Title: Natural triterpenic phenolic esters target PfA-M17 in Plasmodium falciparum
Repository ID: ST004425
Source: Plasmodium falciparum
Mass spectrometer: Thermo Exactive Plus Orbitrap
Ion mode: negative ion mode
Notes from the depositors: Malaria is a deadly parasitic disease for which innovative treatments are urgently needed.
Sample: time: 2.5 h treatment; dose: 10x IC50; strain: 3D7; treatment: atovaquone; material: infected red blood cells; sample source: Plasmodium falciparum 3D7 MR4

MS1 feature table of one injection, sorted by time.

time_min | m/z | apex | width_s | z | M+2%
19.43 | 716.532 | 5.0e5 | 4 | - | -
19.43 | 682.609 | 4.5e5 | 2 | - | -
19.44 | 373.233 | 1.6e6 | 15 | 1 | -
19.44 | 719.531 | 1.0e6 | 6 | 1 | -
19.44 | 688.489 | 8.5e5 | 4 | 1 | -
19.44 | 624.530 | 8.4e5 | 5 | 1 | -
19.44 | 472.287 | 6.9e5 | 6 | - | -
19.44 | 607.505 | 6.2e5 | 7 | - | -
19.44 | 403.236 | 6.1e5 | 6 | - | -
19.44 | 664.453 | 6.1e5 | 6 | - | -
19.44 | 707.494 | 5.6e5 | 4 | - | -
19.44 | 537.463 | 5.0e5 | 4 | - | -
19.44 | 684.479 | 4.9e5 | 6 | - | -
19.45 | 387.327 | 4.5e6 | 6 | 1 | 97
19.45 | 313.213 | 3.3e6 | 7 | 1 | -
19.45 | 386.327 | 2.6e6 | 4 | - | -
19.45 | 473.284 | 1.4e6 | 6 | 1 | -
19.45 | 652.491 | 1.2e6 | 4 | 1 | -
19.45 | 611.536 | 1.2e6 | 5 | 1 | -
19.45 | 694.572 | 1.2e6 | 4 | 1 | -
19.45 | 362.283 | 1.0e6 | 6 | - | -
19.45 | 402.339 | 9.1e5 | 4 | - | -
19.45 | 543.223 | 6.6e5 | 4 | - | -
19.45 | 690.505 | 5.8e5 | 4 | - | -
19.45 | 610.551 | 5.6e5 | 5 | - | -
19.45 | 429.277 | 5.5e5 | 4 | - | -
19.45 | 681.479 | 5.4e5 | 6 | - | -
19.45 | 723.527 | 4.8e5 | 5 | - | -
19.45 | 408.309 | 4.7e5 | 9 | - | -
19.45 | 640.525 | 4.6e5 | 4 | - | -
19.45 | 357.275 | 3.4e6 | 6 | 1 | -
19.45 | 356.207 | 2.5e6 | 6 | 1 | -
19.45 | 579.473 | 8.0e5 | 3 | - | -
19.45 | 626.546 | 5.6e5 | 6 | - | -
19.45 | 557.488 | 5.5e5 | 4 | - | -
19.45 | 553.458 | 5.1e5 | 8 | - | -
19.46 | 667.500 | 4.7e6 | 5 | 1 | -
19.46 | 320.223 | 2.6e6 | 6 | 1 | -
19.46 | 716.484 | 2.1e6 | 4 | 1 | -
19.46 | 527.478 | 1.8e6 | 3 | 1 | -
19.46 | 634.479 | 1.3e6 | 11 | 1 | -
19.46 | 681.515 | 1.2e6 | 5 | 1 | -
19.46 | 665.521 | 1.0e6 | 4 | 1 | -
19.46 | 663.468 | 9.0e5 | 5 | 1 | -
19.46 | 665.485 | 8.6e5 | 4 | - | -
19.46 | 692.484 | 7.3e5 | 4 | - | -
19.46 | 623.499 | 6.6e5 | 4 | - | -
19.46 | 452.385 | 5.7e5 | 5 | - | -
19.46 | 597.520 | 5.7e5 | 4 | - | -
19.46 | 519.452 | 5.5e5 | 3 | - | -
19.46 | 739.558 | 5.4e5 | 5 | - | -
19.46 | 614.437 | 4.9e5 | 9 | - | -
19.46 | 554.489 | 4.8e5 | 3 | - | -
19.46 | 485.431 | 4.6e5 | 5 | - | -
19.47 | 260.186 | 4.5e6 | 4 | 1 | 15
19.47 | 593.525 | 2.6e6 | 4 | 1 | -
19.47 | 408.238 | 2.4e6 | 4 | 1 | -
19.47 | 662.583 | 1.3e6 | 4 | 1 | -
19.47 | 583.504 | 1.2e6 | 4 | 1 | -
19.47 | 624.458 | 1.1e6 | 8 | 1 | -
19.47 | 367.276 | 6.2e5 | 4 | - | -
19.47 | 691.499 | 5.7e5 | 7 | - | -
19.48 | 325.202 | 2.7e6 | 10 | 1 | -
19.48 | 290.197 | 2.1e6 | 20 | 1 | -
19.48 | 703.536 | 1.7e6 | 3 | 1 | -
19.48 | 336.218 | 1.1e6 | 16 | 1 | -
19.48 | 737.543 | 4.9e5 | 3 | - | -
19.48 | 318.209 | 4.7e5 | 4 | - | -
19.48 | 364.260 | 4.4e5 | 10 | - | -
19.49 | 354.264 | 7.5e5 | 10 | - | -
19.49 | 355.296 | 7.5e5 | 8 | - | -
19.49 | 298.238 | 5.3e5 | 22 | - | -
19.49 | 523.411 | 4.9e5 | 10 | - | -
19.50 | 636.531 | 2.1e6 | 7 | 1 | -
19.50 | 371.246 | 1.6e6 | 12 | - | -
19.50 | 384.275 | 8.5e5 | 6 | - | -
19.50 | 263.212 | 8.3e5 | 5 | - | -
19.50 | 372.249 | 6.7e5 | 19 | - | -
19.50 | 359.210 | 6.3e5 | 6 | - | -
19.50 | 634.442 | 5.3e5 | 4 | - | -
19.50 | 373.243 | 5.3e5 | 5 | - | -
19.51 | 435.285 | 2.7e6 | 6 | 1 | -
19.51 | 323.234 | 2.5e6 | 6 | 1 | -
19.51 | 566.416 | 2.1e6 | 4 | 1 | -
19.51 | 294.170 | 9.4e5 | 6 | - | -
19.51 | 636.458 | 8.7e5 | 11 | 1 | -
19.51 | 552.401 | 4.8e5 | 7 | - | -
19.52 | 609.457 | 2.0e6 | 5 | 1 | -
19.52 | 536.369 | 2.0e6 | 7 | 1 | -
19.52 | 620.426 | 1.2e6 | 4 | 1 | -
19.52 | 525.390 | 9.6e5 | 5 | 1 | -
19.52 | 745.511 | 4.5e5 | 2 | - | -
19.53 | 355.260 | 2.6e6 | 10 | 1 | -
19.53 | 604.468 | 2.2e6 | 4 | 1 | -
19.53 | 263.128 | 1.7e6 | 6 | - | -
19.53 | 592.432 | 1.6e6 | 5 | 1 | -
19.53 | 360.219 | 1.5e6 | 5 | - | -
19.53 | 280.179 | 1.4e6 | 4 | - | -
19.53 | 535.411 | 1.4e6 | 5 | 1 | -
19.53 | 638.474 | 9.5e5 | 7 | 1 | -
